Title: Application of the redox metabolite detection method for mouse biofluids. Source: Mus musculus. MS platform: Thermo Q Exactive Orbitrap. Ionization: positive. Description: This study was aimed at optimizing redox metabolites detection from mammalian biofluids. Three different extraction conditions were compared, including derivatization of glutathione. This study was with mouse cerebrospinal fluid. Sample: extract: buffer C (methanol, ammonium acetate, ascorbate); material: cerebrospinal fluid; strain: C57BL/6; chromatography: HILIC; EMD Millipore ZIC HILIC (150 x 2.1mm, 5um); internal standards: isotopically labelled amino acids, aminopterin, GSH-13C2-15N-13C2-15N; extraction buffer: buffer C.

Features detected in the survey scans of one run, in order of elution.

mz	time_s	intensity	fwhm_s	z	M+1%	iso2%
186.912	730	2.1e4	11	-	-	-
116.053	730	2.1e4	26	-	-	-
405.299	730	1.9e4	18	-	-	-
322.294	730	1.9e4	15	-	-	-
187.133	730	1.8e4	9	-	-	-
155.081	730	1.7e4	11	-	-	-
163.112	730	1.7e4	13	-	-	-
190.034	732	2.7e4	11	-	-	-
203.143	732	2.1e4	77	-	-	-
181.008	732	1.8e4	9	-	-	-
164.930	734	7.0e4	81	-	-	-
292.987	734	6.1e4	13	-	-	-
359.079	734	4.3e4	15	-	-	-
242.985	734	4.3e4	44	-	-	-
277.994	734	2.3e4	9	-	-	-
266.050	734	2.0e4	15	-	-	-
112.039	734	1.7e4	9	-	-	-
121.101	734	1.6e4	22	-	-	-
212.164	734	1.6e4	15	-	-	-
261.121	734	1.5e4	9	-	-	-
434.140	736	3.6e4	13	-	-	-
456.122	736	2.7e4	11	-	-	-
333.334	736	2.1e4	18	-	-	-
322.909	736	2.1e4	9	-	-	-
293.174	736	1.7e4	9	-	-	-
170.117	736	1.5e4	11	-	-	-
186.149	738	2.6e4	33	-	-	-
217.950	738	2.5e4	42	-	-	-
128.071	738	2.1e4	39	-	-	-
133.101	738	1.8e4	24	-	-	-
218.988	741	5.8e4	18	-	-	-
214.032	741	4.4e4	90	-	-	-
196.980	741	3.5e4	31	-	-	-
237.196	741	3.0e4	59	-	-	-
125.038	741	2.7e4	11	-	-	-
150.112	741	2.3e4	35	-	-	-
197.008	741	2.3e4	28	-	-	-
183.138	741	2.1e4	11	-	-	-
352.921	741	2.0e4	18	-	-	-
204.087	741	2.0e4	26	-	-	-
620.435	741	2.0e4	24	-	-	-
664.461	741	2.0e4	9	-	-	-
172.097	741	1.9e4	13	-	-	-
87.044	741	1.8e4	15	-	-	-
278.268	741	1.7e4	13	-	-	-
150.091	741	1.6e4	13	-	-	-
350.326	741	1.5e4	13	-	-	-
403.305	743	3.0e4	129	-	-	-
557.245	743	2.5e4	26	-	-	-
169.133	743	2.4e4	35	-	-	-
214.180	743	2.2e4	11	-	-	-
186.912	743	2.1e4	53	-	-	-
151.075	743	2.1e4	11	-	-	-
90.091	743	2.0e4	13	-	-	-
237.169	743	2.0e4	44	-	-	-
155.118	743	1.9e4	15	-	-	-
84.044	743	1.9e4	22	-	-	-
182.024	743	1.9e4	13	-	-	-
203.183	743	1.8e4	18	-	-	-
172.141	743	1.6e4	9	-	-	-
288.195	743	1.6e4	11	-	-	-
173.117	743	1.5e4	13	-	-	-
539.163	745	2.5e4	22	-	-	-
79.021	745	2.3e4	46	-	-	-
180.159	745	2.1e4	28	-	-	-
280.983	745	1.9e4	20	-	-	-
213.185	745	1.9e4	20	-	-	-
117.102	745	1.7e4	18	-	-	-
154.086	747	2.3e4	22	-	-	-
448.349	747	1.6e4	22	-	-	-
164.136	749	2.4e4	72	-	-	-
217.107	749	2.3e4	13	-	-	-
200.201	749	2.2e4	37	-	-	-
223.096	749	1.7e4	28	-	-	-
400.886	749	1.6e4	13	-	-	-
187.096	749	1.6e4	13	-	-	-
136.076	749	1.5e4	20	-	-	-
125.038	752	2.3e4	11	-	-	-
327.077	752	2.3e4	42	-	-	-
138.091	752	2.2e4	61	-	-	-
193.159	752	1.7e4	9	-	-	-
686.200	752	1.6e4	11	-	-	-
170.117	752	1.6e4	15	-	-	-
137.025	752	1.6e4	15	-	-	-
220.920	752	1.5e4	9	-	-	-
195.138	752	1.5e4	11	-	-	-
298.187	754	4.8e4	22	-	-	-
189.148	754	2.4e4	42	-	-	-
142.086	754	2.4e4	88	-	-	-
316.188	754	2.0e4	20	-	-	-
120.089	754	2.0e4	46	-	-	-
188.129	754	1.9e4	35	-	-	-
293.174	754	1.6e4	11	-	-	-
109.065	754	1.6e4	11	-	-	-
166.064	754	1.5e4	11	-	-	-
224.936	756	2.3e4	18	-	-	-
240.142	756	2.2e4	11	-	-	-
165.087	756	1.9e4	9	-	-	-
246.001	756	1.8e4	15	-	-	-
476.198	756	1.7e4	11	-	-	-
